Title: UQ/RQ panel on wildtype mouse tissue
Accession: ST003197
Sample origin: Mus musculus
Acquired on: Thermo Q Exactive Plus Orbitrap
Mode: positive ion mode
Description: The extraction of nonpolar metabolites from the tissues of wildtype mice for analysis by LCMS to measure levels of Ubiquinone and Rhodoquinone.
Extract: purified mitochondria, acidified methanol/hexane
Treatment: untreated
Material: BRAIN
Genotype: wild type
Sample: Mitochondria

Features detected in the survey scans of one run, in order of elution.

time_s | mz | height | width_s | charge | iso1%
645 | 861.519 | 4.0e4 | 4 | 1 | 66
646 | 800.509 | 4.5e4 | 13 | - | -
646 | 824.440 | 3.8e4 | 1 | - | -
646 | 863.564 | 3.6e4 | 13 | - | -
646 | 867.450 | 2.9e4 | 3 | - | -
646 | 802.427 | 3.9e4 | 1 | - | -
647 | 933.547 | 4.2e4 | 39 | - | -
647 | 966.490 | 2.8e4 | 2 | - | -
647 | 848.450 | 3.7e4 | 4 | - | -
647 | 846.482 | 2.8e4 | 1 | - | -
647 | 802.449 | 3.3e4 | 1 | - | -
647 | 794.583 | 6.8e4 | 2 | - | -
647 | 800.520 | 4.9e4 | 2 | - | -
648 | 863.553 | 2.9e4 | 3 | - | -
648 | 637.519 | 3.4e4 | 29 | - | -
648 | 940.469 | 3.5e4 | 12 | - | -
649 | 818.559 | 5.4e4 | 1 | - | -
649 | 745.567 | 3.1e4 | 31 | - | -
649 | 805.590 | 8.6e4 | 69 | - | -
649 | 801.690 | 7.8e4 | 2 | - | -
649 | 631.556 | 4.4e4 | 26 | - | -
649 | 830.567 | 3.0e4 | 27 | - | -
649 | 828.549 | 4.5e4 | 3 | 1 | 56
649 | 824.436 | 3.4e4 | 5 | - | -
649 | 890.463 | 5.9e4 | 1 | - | -
649 | 818.584 | 4.8e4 | 1 | - | -
649 | 856.578 | 3.7e4 | 2 | - | -
649 | 861.524 | 3.8e4 | 2 | - | -
650 | 803.437 | 3.3e4 | 1 | - | -
650 | 802.687 | 3.1e4 | 34 | - | -
650 | 966.484 | 2.7e4 | 7 | - | -
650 | 773.535 | 1.1e5 | 3 | - | -
650 | 802.571 | 7.7e4 | 26 | - | -
650 | 816.561 | 4.0e4 | 10 | - | -
650 | 940.460 | 3.4e4 | 2 | - | -
650 | 818.562 | 4.8e4 | 1 | - | -
650 | 832.250 | 4.6e4 | 45 | - | -
651 | 818.582 | 5.5e4 | 1 | - | -
651 | 892.457 | 3.6e4 | 6 | 1 | 62
651 | 930.598 | 3.3e4 | 1 | - | -
651 | 968.485 | 2.7e4 | 27 | - | -
651 | 815.577 | 4.3e4 | 2 | - | -
651 | 801.683 | 7.9e4 | 4 | - | -
651 | 800.516 | 5.0e4 | 7 | - | -
651 | 828.577 | 4.6e4 | 2 | - | -
651 | 930.622 | 3.5e4 | 7 | - | -
651 | 819.591 | 3.3e4 | 2 | - | -
652 | 773.517 | 1.2e5 | 19 | - | -
652 | 798.549 | 7.8e4 | 8 | - | -
652 | 886.547 | 7.3e4 | 1 | - | -
652 | 639.571 | 3.7e4 | 55 | - | -
652 | 744.557 | 8.8e4 | 74 | - | -
652 | 824.458 | 2.9e4 | 2 | 1 | 65
652 | 908.517 | 2.8e4 | 2 | - | -
652 | 907.603 | 4.2e4 | 1 | - | -
653 | 868.603 | 4.6e4 | 8 | - | -
653 | 856.579 | 3.9e4 | 4 | - | -
653 | 934.535 | 2.7e4 | 5 | - | -
653 | 674.512 | 7.8e4 | 38 | - | -
653 | 759.625 | 4.6e4 | 3 | - | -
653 | 801.693 | 6.7e4 | 2 | - | -
653 | 892.460 | 3.9e4 | 2 | - | -
653 | 818.578 | 5.0e4 | 2 | - | -
653 | 750.767 | 3.4e4 | 26 | - | -
654 | 886.564 | 7.9e4 | 1 | - | -
654 | 908.511 | 2.7e4 | 1 | - | -
654 | 798.555 | 7.1e4 | 3 | - | -
654 | 803.590 | 3.2e4 | 1 | - | -
655 | 610.526 | 7.9e4 | 28 | - | -
655 | 759.577 | 5.8e4 | 3 | - | -
655 | 803.434 | 3.9e4 | 7 | - | -
655 | 830.471 | 4.1e4 | 3 | - | -
655 | 867.446 | 3.3e4 | 3 | - | -
655 | 852.468 | 3.3e4 | 1 | - | -
655 | 869.603 | 2.9e4 | 2 | - | -
655 | 852.483 | 3.7e4 | 2 | - | -
655 | 802.454 | 3.6e4 | 12 | - | -
655 | 819.573 | 3.3e4 | 5 | - | -
655 | 799.547 | 3.1e4 | 10 | - | -
655 | 798.565 | 5.9e4 | 1 | - | -
655 | 891.448 | 5.6e4 | 44 | - | -
656 | 805.459 | 4.9e4 | 2 | - | -
656 | 800.524 | 3.6e4 | 1 | - | -
656 | 890.438 | 8.5e4 | 7 | - | -
656 | 833.246 | 3.5e4 | 16 | - | -
656 | 818.580 | 5.0e4 | 2 | - | -
656 | 820.463 | 2.7e4 | 2 | - | -
656 | 852.473 | 3.9e4 | 1 | - | -
656 | 840.437 | 3.0e4 | 5 | 1 | 78
656 | 869.586 | 2.9e4 | 4 | - | -
656 | 913.447 | 2.8e4 | 16 | - | -
656 | 798.556 | 6.9e4 | 1 | - | -
656 | 897.477 | 3.0e4 | 6 | - | -
657 | 759.625 | 4.0e4 | 3 | - | -
657 | 872.447 | 3.6e4 | 9 | - | -
657 | 822.618 | 3.3e4 | 5 | - | -
657 | 861.517 | 4.6e4 | 8 | - | -
657 | 825.454 | 3.3e4 | 3 | - | -
657 | 869.461 | 3.2e4 | 6 | - | -
657 | 890.463 | 6.1e4 | 16 | - | -
